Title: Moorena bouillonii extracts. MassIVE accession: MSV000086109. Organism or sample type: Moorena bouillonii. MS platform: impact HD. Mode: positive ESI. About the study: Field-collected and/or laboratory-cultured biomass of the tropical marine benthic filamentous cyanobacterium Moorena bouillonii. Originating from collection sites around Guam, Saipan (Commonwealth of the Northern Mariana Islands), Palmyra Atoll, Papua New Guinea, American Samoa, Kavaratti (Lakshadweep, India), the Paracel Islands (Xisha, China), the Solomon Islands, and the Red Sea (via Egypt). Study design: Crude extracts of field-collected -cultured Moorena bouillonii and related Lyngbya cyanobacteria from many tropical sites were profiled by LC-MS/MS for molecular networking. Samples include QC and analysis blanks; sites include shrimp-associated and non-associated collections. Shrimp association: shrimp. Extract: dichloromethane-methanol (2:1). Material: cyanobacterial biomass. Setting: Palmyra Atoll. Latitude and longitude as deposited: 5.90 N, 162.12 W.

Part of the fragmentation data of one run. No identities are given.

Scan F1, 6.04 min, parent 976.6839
156.116|8
178.099|9
210.131|35
220.151|11
250.126|13
333.240|10
363.214|10
368.161|7
377.234|8
419.282|89
420.287|18
467.270|9
476.306|35
477.309|8
495.266|7
532.370|100
533.375|32
534.376|7
548.368|34
549.367|11
562.346|19
604.394|7
605.394|7
606.403|9
650.399|67
651.405|21
652.410|11
930.682|7

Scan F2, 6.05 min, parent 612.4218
84.997|39
86.001|2
100.083|29
103.010|5
156.116|24
157.063|29
157.120|2
158.068|4
185.060|38
186.065|4
210.132|9
211.136|2
284.172|14
312.169|100
313.174|17
314.176|3
609.325|2

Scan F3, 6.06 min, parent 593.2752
156.118|2
166.063|2
210.132|71
211.134|8
421.227|5
449.265|2
452.214|3
475.244|3
488.223|3
492.213|4
493.216|2
503.242|100
504.244|38
505.249|7
521.285|4
522.287|2
533.253|2
549.285|43
550.285|18
551.291|4
565.236|3
565.282|6
566.282|3
590.244|3
590.450|2
591.262|4
593.275|98

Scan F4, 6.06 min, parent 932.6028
100.083|7
156.116|7
157.118|1
193.138|1
210.131|23
211.134|4
262.125|6
291.218|1
312.168|1
343.255|4
362.187|2
371.251|5
372.256|2
385.261|2
403.280|6
404.281|2
489.290|4
616.391|18
617.397|5
630.436|22
631.443|8
632.409|2
634.414|2
636.445|4
709.486|1
929.652|2
930.645|7
932.602|100

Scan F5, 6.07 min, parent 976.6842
156.116|11
178.097|7
210.131|39
211.136|11
220.151|11
227.134|6
250.127|10
312.170|10
333.241|7
363.212|8
377.232|12
419.281|74
420.285|19
476.306|21
532.369|100
533.371|34
534.376|8
548.366|31
549.370|8
562.348|15
576.362|9
604.391|7
606.409|6
650.399|66
651.401|22
652.408|12
930.687|8
974.658|6

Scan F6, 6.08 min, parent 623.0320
289.930|5
331.943|9
351.951|7
353.947|4
393.964|18
413.970|11
415.967|12
455.983|15
457.978|6
475.990|17
477.986|31
540.004|81
541.006|8
558.016|27
623.032|100

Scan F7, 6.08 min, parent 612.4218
84.997|30
100.083|40
103.010|4
156.116|25
157.062|31
158.065|2
185.061|42
186.065|6
210.131|8
284.173|14
301.234|2
312.169|100
313.172|18
314.178|2

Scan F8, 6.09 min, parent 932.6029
100.082|3
156.116|4
210.131|19
211.134|3
262.127|4
312.169|1
343.254|4
362.185|4
371.251|6
372.258|2
385.266|2
403.277|5
404.282|2
474.288|2
489.288|5
503.338|2
616.392|21
617.399|5
618.402|2
630.436|18
631.440|7
632.384|2
636.445|6
637.451|2
709.482|2
833.451|2
930.646|4
932.601|100

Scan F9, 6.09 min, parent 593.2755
98.068|3
121.073|2
156.115|3
166.068|2
174.095|2
210.131|98
211.133|14
240.143|5
283.252|2
420.226|2
449.264|3
488.224|2
493.215|2
503.240|100
504.242|30
505.239|4
522.286|2
534.262|2
549.287|30
550.289|14
551.286|3
565.274|5
566.280|3
590.244|5
590.434|2
591.450|3
593.274|89

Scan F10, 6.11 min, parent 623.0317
269.924|4
289.931|6
291.927|4
331.944|10
351.951|8
353.946|4
373.957|4
393.964|19
395.960|4
413.971|12
415.967|12
455.982|17
457.979|5
475.990|18
477.985|33
478.985|4
540.004|84
541.005|10
558.015|29
623.031|100

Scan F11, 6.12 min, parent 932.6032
100.083|7
156.115|8
210.131|38
211.134|9
262.129|7
325.240|2
343.251|7
353.239|3
362.186|4
371.250|9
372.252|2
385.266|4
403.277|11
404.280|3
489.286|5
503.330|3
504.329|2
616.392|20
617.398|7
618.396|3
630.437|35
631.438|13
632.454|3
634.414|3
636.449|12
637.445|3
930.645|5
932.603|100

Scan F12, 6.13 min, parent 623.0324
287.935|4
289.930|7
290.916|4
291.927|4
329.949|4
331.943|12
333.939|4
351.952|8
353.947|5
393.964|21
395.960|4
413.970|15
415.967|14
455.983|20
457.979|7
475.990|22
477.985|37
478.985|4
540.004|96
541.006|10
558.015|30
623.032|100

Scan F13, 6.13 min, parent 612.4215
84.997|35
100.083|37
103.010|6
156.116|28
157.063|47
157.119|3
158.066|3
185.060|44
186.065|4
210.132|10
284.173|12
285.177|2
312.169|100
313.173|18
314.173|2

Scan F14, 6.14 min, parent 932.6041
100.083|13
156.117|9
210.131|50
211.135|8
262.129|8
312.170|2
343.255|12
344.257|3
362.186|6
371.250|16
372.253|4
373.263|2
385.269|4
403.278|16
404.283|4
489.286|5
503.337|6
602.436|2
616.393|24
617.393|7
630.438|47
631.442|19
632.442|6
636.448|11
637.452|3
929.646|3
930.639|5
932.603|100

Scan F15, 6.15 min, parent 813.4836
156.115|17
210.131|24
230.978|22
231.979|3
232.979|4
237.202|3
248.992|8
271.193|3
277.202|8
289.205|65
290.208|7
301.236|5
351.242|100
352.246|22
353.250|5
389.264|18
405.257|4
443.268|3
495.286|6
516.365|27
517.371|9
518.374|3
577.260|4
751.496|4
752.510|5
810.541|4
811.550|34
813.485|36

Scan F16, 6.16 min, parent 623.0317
125.966|4
269.923|4
287.936|5
289.932|6
290.916|4
291.926|4
311.936|4
329.948|4
331.944|11
333.940|3
351.951|8
353.947|5
373.955|4
393.964|21
413.971|14
415.967|13
455.983|17
457.979|5
475.989|22
477.986|36
478.985|4
540.004|90
541.007|10
558.014|29
559.018|4
623.032|100

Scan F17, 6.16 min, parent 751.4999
156.114|2
210.132|4
237.205|2
311.248|3
312.248|2
495.290|67
496.293|18
497.289|3
751.499|100

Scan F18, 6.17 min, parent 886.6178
100.083|3
156.116|4
185.060|2
210.131|100
211.135|11
312.170|12
377.227|4
385.262|2
422.116|3
477.276|12
478.279|3
604.381|7
605.386|3
632.389|4
633.393|2
731.482|9
732.489|4
847.344|3
886.617|78

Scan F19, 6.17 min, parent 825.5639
100.083|2
147.093|1
156.117|3
182.132|1
184.020|1
200.146|1
201.146|1
210.131|17
211.132|2
212.056|2
228.145|1
311.249|1
359.251|1
383.285|4
384.282|1
405.274|1
443.270|1
523.378|1
524.363|1
654.442|2
655.438|1
822.567|1
823.458|1
823.543|3
823.741|1
825.563|100

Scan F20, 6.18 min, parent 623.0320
269.923|4
289.931|6
331.944|10
333.940|4
351.951|7
352.937|4
393.964|23
395.960|4
413.971|13
415.966|13
455.983|18
457.978|6
475.991|21
477.985|37
478.984|4
540.003|93
541.007|10
558.014|31
623.031|100

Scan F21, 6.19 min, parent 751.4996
156.116|3
210.129|3
243.068|2
311.249|5
312.250|2
473.307|2
495.290|72
496.293|15
497.288|4
748.540|2
748.691|2
751.500|100

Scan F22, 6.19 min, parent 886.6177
100.082|2
156.116|3
210.131|100
211.134|10
312.169|12
377.225|4
385.265|2
422.110|3
477.278|12
478.280|4
604.383|9
605.380|2
632.388|4
633.394|3
731.484|8
732.491|6
751.495|2
847.342|4
848.344|2
883.315|3
886.617|89

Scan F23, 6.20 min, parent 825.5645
100.082|2
156.116|3
182.135|3
189.145|1
200.143|1
210.131|17
211.132|2
212.054|2
228.142|2
377.238|1
383.282|5
384.288|1
405.266|1
406.263|1
527.325|1
556.352|1
654.433|3
655.452|1
747.014|1
822.522|2
823.537|3
825.564|100

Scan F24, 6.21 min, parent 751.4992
156.115|2
210.129|4
237.205|2
243.068|2
311.247|5
312.255|2
313.227|2
473.303|2
495.289|72
496.293|23
497.299|3
748.533|2
751.499|100

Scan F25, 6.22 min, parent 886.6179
100.082|2
156.115|4
210.131|100
211.135|9
312.170|10
377.225|4
422.107|4
477.278|10
594.413|2
604.385|8
605.387|4
632.389|3
633.394|2
731.484|9
732.489|4
751.503|2
847.347|4
886.616|80

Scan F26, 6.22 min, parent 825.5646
100.083|2
119.060|1
149.071|1
156.117|4
182.135|4
189.995|1
200.147|1
203.125|1
210.131|23
211.136|2
228.144|2
235.116|1
301.239|1
311.246|2
349.248|1
383.281|6
395.250|1
405.269|3
443.277|1
524.351|1
528.362|1
544.293|1
654.440|4
655.440|2
822.532|3
823.540|5
825.564|100

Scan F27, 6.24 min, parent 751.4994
127.014|2
156.116|2
210.133|3
237.205|2
243.069|2
311.248|5
312.253|3
473.310|2
495.290|75
496.291|21
497.297|3
748.535|4
749.533|2
751.498|100

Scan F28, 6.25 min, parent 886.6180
100.083|2
156.115|4
210.131|100
211.134|12
312.170|12
377.223|4
422.109|4
477.279|10
604.382|6
605.384|2
731.488|8
732.486|3
751.501|2
847.344|5
848.348|3
883.325|3
886.618|65

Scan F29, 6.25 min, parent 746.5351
121.073|2
127.013|2
149.112|1
156.115|3
210.130|13
211.132|1
237.204|4
262.127|12
263.130|3
311.247|44
312.251|7
337.191|3
362.186|9
392.265|3
393.272|1
464.298|4
489.290|5
492.326|7
493.329|2
495.290|55
496.292|6
577.310|2
616.393|6
617.394|2
619.430|6
620.429|2
744.744|7
746.531|100

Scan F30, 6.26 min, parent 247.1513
107.033|11
124.061|100
125.063|10
148.062|39
165.089|4
189.094|6

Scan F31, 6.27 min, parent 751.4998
96.999|2
156.115|4
210.131|6
237.205|2
243.068|2
262.130|2
311.245|4
312.248|2
473.305|2
495.290|78
496.293|23
497.284|5
747.537|2
748.538|15
748.675|2
749.532|3
751.498|100

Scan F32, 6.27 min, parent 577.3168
156.118|1
435.250|3
447.214|2
461.229|3
462.228|2
506.233|2
507.272|8
508.278|2
517.258|2
533.256|4
534.260|2
535.269|61
536.272|24
537.276|4
549.312|2
575.299|4
577.316|100

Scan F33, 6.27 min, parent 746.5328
156.116|3
210.132|9
237.128|2
262.127|16
263.131|2
311.248|13
312.252|3
337.191|3
362.185|10
363.187|2
392.270|4
464.295|3
489.290|6
490.292|1
492.327|9
493.327|3
495.290|22
496.299|2
522.353|2
577.316|1
591.392|4
592.407|1
616.393|6
617.398|2
619.423|4
620.433|3
744.737|3
746.531|100

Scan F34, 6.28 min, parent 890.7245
156.116|2
210.131|100
211.134|13
312.170|12
313.172|2
385.262|2
594.413|2
887.624|7
888.631|5

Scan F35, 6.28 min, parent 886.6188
100.083|3
156.115|4
210.131|100
211.135|12
312.170|11
477.279|4
594.408|2
731.484|3
886.619|22

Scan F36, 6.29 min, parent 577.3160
435.248|3
447.214|3
461.228|3
462.238|2
506.233|2
507.273|7
508.277|3
533.251|3
534.261|3
535.268|66
536.271|26
537.271|5
549.321|2
575.302|2
577.316|100

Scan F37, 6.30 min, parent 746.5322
210.132|6
211.133|1
237.132|2
262.127|16
263.129|3
311.247|16
312.249|3
337.191|3
362.186|9
363.187|1
392.269|3
464.294|4
465.295|2
489.289|8
490.297|2
492.327|11
493.330|3
495.288|19
496.292|2
522.357|3
577.318|2
591.396|3
616.393|6
617.402|2
619.427|5
620.430|2
744.742|3
746.531|100

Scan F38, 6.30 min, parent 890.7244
156.116|3
185.061|2
210.131|100
211.134|13
312.168|13
385.263|3
594.408|2
721.490|2
887.640|5
888.634|4

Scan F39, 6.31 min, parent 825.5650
100.083|2
135.092|1
156.116|3
182.133|4
187.097|1
210.131|13
211.135|1
227.136|1
301.236|1
312.164|1
327.220|1
343.223|1
367.258|1
383.285|6
384.284|2
395.249|1
396.263|1
405.266|2
427.274|1
443.265|1
522.384|1
654.442|1
821.519|1
822.448|1
822.531|2
823.442|1
823.536|4
825.564|100

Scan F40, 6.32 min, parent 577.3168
435.250|3
447.216|3
461.230|2
462.233|2
507.271|8
508.276|3
517.256|1
534.261|3
535.269|70
536.271|28
537.274|5
549.322|4
577.316|100

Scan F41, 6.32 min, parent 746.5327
156.116|2
210.131|8
232.113|2
237.130|2
262.128|15
263.132|3
311.248|6
337.191|3
362.186|9
363.191|2
392.270|3
464.296|2
489.289|5
490.294|1
492.328|9
493.328|3
495.288|6
522.353|4
523.354|2
577.319|3
578.319|2
591.398|2
616.395|6
617.400|2
619.428|5
620.433|2
744.744|3
746.532|100

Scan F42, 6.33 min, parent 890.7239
156.117|2
210.131|100
211.134|12
312.169|10
313.172|3
721.490|3
887.643|5
888.638|6

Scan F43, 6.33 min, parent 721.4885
100.083|3
129.028|1
156.116|4
210.131|56
211.135|5
224.146|1
246.134|2
264.146|10
311.243|1
424.298|2
467.260|6
468.258|2
473.304|1
482.359|4
495.291|16
496.294|5
500.371|5
718.527|1
718.640|2
719.525|1
721.488|100

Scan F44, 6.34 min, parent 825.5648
100.082|3
156.116|3
165.106|1
182.135|4
183.137|1
210.131|12
211.134|2
224.142|1
301.235|1
383.284|8
384.284|2
405.267|2
443.276|1
654.449|1
822.524|1
823.442|1
823.545|3
825.564|100

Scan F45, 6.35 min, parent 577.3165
435.248|2
436.257|1
447.213|2
461.231|2
462.237|2
506.232|2
507.273|9
508.276|3
534.261|4
535.268|70
536.271|27
537.276|5
549.317|3
577.316|100

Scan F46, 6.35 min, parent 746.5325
156.115|3
210.132|8
232.117|3
237.129|1
262.127|15
263.128|2
311.248|2
337.193|3
362.186|12
363.189|1
392.270|4
464.294|3
489.290|5
490.293|2
492.325|11
493.331|4
495.287|2
522.356|6
523.353|2
535.265|1
577.313|4
591.402|2
616.393|7
617.401|2
619.435|5
620.439|2
744.743|4
746.531|100

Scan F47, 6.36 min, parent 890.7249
100.083|3
156.115|3
185.060|2
210.131|100
211.135|13
312.170|11
313.172|3
594.413|2
887.640|2
888.638|5

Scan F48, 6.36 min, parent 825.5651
100.082|2
133.075|1
156.117|2
157.117|1
171.071|1
182.133|2
210.130|10
211.138|1
383.282|7
384.283|2
405.264|1
443.270|1
444.280|1
535.265|1
663.460|1
822.458|1
822.530|1
823.457|1
823.549|1
825.564|100

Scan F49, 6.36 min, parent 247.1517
83.029|3
107.033|5
124.061|100
125.064|7
148.064|33
149.067|3
165.092|13
186.093|4

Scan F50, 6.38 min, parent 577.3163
435.248|3
447.212|3
448.213|2
461.229|4
462.236|2
507.274|8
508.277|3
534.263|3
535.269|73
536.272|28
537.274|5
549.322|4
577.316|100

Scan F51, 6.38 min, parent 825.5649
100.083|3
156.116|2
182.135|3
196.111|1
210.131|9
211.133|2
226.129|1
295.215|1
301.235|1
383.283|7
384.285|2
405.264|1
443.270|1
823.455|1
823.548|1
825.564|100
